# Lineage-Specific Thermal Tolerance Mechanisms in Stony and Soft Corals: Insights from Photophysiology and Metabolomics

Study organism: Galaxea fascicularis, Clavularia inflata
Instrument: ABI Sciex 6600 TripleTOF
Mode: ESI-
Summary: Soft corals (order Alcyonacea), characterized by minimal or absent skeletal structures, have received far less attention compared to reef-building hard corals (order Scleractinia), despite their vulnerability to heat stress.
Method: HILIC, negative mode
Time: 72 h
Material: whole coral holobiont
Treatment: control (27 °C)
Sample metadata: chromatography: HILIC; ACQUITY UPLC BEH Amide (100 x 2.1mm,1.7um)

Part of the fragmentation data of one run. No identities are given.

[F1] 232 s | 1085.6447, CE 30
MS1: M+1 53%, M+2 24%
1025.6254 / 100

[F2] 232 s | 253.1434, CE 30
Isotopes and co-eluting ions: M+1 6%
61.9888 / 37 | 174.9385 / 100

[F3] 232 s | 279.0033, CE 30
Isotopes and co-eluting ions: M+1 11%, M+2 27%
59.0146 / 26 | 61.9883 / 100 | 136.9953 / 54 | 208.1233 / 37

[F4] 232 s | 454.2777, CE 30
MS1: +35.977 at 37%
368.2566 / 36 | 392.2647 / 56 | 454.2721 / 100

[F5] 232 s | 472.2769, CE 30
74.0261 / 16 | 130.0892 / 21 | 187.1096 / 41 | 428.2667 / 100 | 442.2757 / 38

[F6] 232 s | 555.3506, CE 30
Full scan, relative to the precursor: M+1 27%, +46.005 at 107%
130.0880 / 1 | 253.1681 / 1 | 271.1788 / 4 | 555.3523 / 100

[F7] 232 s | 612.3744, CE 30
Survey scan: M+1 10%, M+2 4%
497.3230 / 3 | 555.3658 / 7 | 568.3030 / 10 | 612.3727 / 100

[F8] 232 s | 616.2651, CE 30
512.2123 / 28 | 528.2742 / 29 | 554.2212 / 39 | 572.2452 / 100 | 616.2587 / 42

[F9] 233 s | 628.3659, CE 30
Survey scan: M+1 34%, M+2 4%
244.1310 / 1 | 598.3565 / 12 | 610.3579 / 5 | 628.3674 / 100

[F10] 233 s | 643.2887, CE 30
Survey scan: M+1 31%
152.9930 / 2 | 315.0494 / 6 | 327.2219 / 5 | 327.2443 / 2 | 463.2314 / 13
641.2556 / 1 | 643.2974 / 100

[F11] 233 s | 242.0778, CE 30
61.9901 / 100

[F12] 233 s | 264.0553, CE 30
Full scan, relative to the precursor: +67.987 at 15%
138.0592 / 100

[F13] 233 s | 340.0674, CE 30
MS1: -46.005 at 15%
248.9810 / 100

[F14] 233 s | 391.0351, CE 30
372.9626 / 100

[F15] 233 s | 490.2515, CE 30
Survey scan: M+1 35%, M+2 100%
446.2117 / 100

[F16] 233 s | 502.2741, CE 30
217.0094 / 51 | 227.1409 / 57 | 298.1857 / 24 | 428.2285 / 7 | 428.2526 / 57
428.2669 / 21 | 458.2541 / 100 | 458.2737 / 22

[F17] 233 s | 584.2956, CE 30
152.9973 / 68 | 584.2976 / 100

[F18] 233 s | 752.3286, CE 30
61.9919 / 100

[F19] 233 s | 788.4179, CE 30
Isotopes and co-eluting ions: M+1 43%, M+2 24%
405.2682 / 6 | 540.2559 / 5 | 752.7422 / 8 | 788.4253 / 100

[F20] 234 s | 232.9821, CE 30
233.1526 / 100

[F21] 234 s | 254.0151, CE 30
61.9881 / 100

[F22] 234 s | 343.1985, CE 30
59.0148 / 32 | 157.0348 / 22 | 201.0258 / 100 | 283.2552 / 21

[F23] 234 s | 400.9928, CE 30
59.0143 / 20 | 130.0887 / 100 | 208.1405 / 19 | 217.0001 / 10 | 240.1359 / 20
241.0011 / 10 | 259.0140 / 21 | 300.9850 / 11 | 312.8638 / 11 | 357.2160 / 61
357.2240 / 25 | 371.2235 / 44 | 371.2377 / 50 | 383.0091 / 38

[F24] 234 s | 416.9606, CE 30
59.0142 / 86 | 214.9790 / 59 | 241.0087 / 25 | 259.0118 / 52 | 274.9435 / 100
354.9982 / 76 | 356.9853 / 30 | 357.2147 / 46

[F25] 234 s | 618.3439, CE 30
531.2690 / 17 | 555.3293 / 18 | 555.3533 / 100 | 599.3101 / 99

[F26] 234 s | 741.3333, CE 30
621.2906 / 100 | 681.2885 / 10

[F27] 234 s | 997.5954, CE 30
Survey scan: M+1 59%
769.4100 / 10 | 997.5998 / 100

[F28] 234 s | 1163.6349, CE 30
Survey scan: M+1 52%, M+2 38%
1163.6029 / 56 | 1163.6282 / 100 | 1163.6664 / 48

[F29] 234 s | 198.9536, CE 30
116.9487 / 100

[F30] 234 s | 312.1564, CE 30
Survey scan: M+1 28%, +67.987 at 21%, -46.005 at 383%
59.0133 / 34 | 130.0884 / 100

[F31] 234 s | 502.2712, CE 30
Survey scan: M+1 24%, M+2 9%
130.0868 / 19 | 186.1233 / 29 | 217.0066 / 44 | 227.1478 / 35 | 360.0217 / 24
428.2110 / 44 | 428.2537 / 53 | 458.2687 / 100

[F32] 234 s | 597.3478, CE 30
152.9977 / 10 | 241.0087 / 30 | 258.1520 / 29 | 281.2469 / 100 | 315.0506 / 34
417.2349 / 8 | 417.2473 / 16 | 482.2578 / 6

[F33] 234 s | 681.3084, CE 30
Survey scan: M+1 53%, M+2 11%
415.0331 / 67 | 599.3150 / 80 | 599.3244 / 100 | 621.3000 / 61

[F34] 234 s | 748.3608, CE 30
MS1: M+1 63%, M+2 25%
61.9891 / 20 | 136.9896 / 20 | 674.3264 / 100 | 685.3052 / 34 | 685.3566 / 22
685.3823 / 78 | 748.3542 / 59

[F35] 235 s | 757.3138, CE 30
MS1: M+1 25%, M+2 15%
431.0273 / 33 | 697.2847 / 100

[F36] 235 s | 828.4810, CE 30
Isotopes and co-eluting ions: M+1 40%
798.4742 / 8 | 810.5104 / 4 | 828.4758 / 100

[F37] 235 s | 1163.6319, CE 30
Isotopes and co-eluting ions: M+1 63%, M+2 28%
828.5106 / 5 | 1163.6296 / 100

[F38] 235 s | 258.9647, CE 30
59.0152 / 58 | 61.9897 / 60 | 96.9579 / 100 | 159.0173 / 64 | 198.9942 / 54

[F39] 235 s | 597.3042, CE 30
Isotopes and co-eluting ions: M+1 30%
152.9950 / 3 | 241.0180 / 3 | 281.2454 / 4 | 417.2476 / 3 | 526.3491 / 2
553.3406 / 4 | 597.3088 / 100

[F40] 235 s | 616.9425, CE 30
106.9839 / 32 | 136.9904 / 61 | 374.9818 / 40 | 543.3053 / 49 | 556.9810 / 49
572.9490 / 100 | 597.3241 / 26
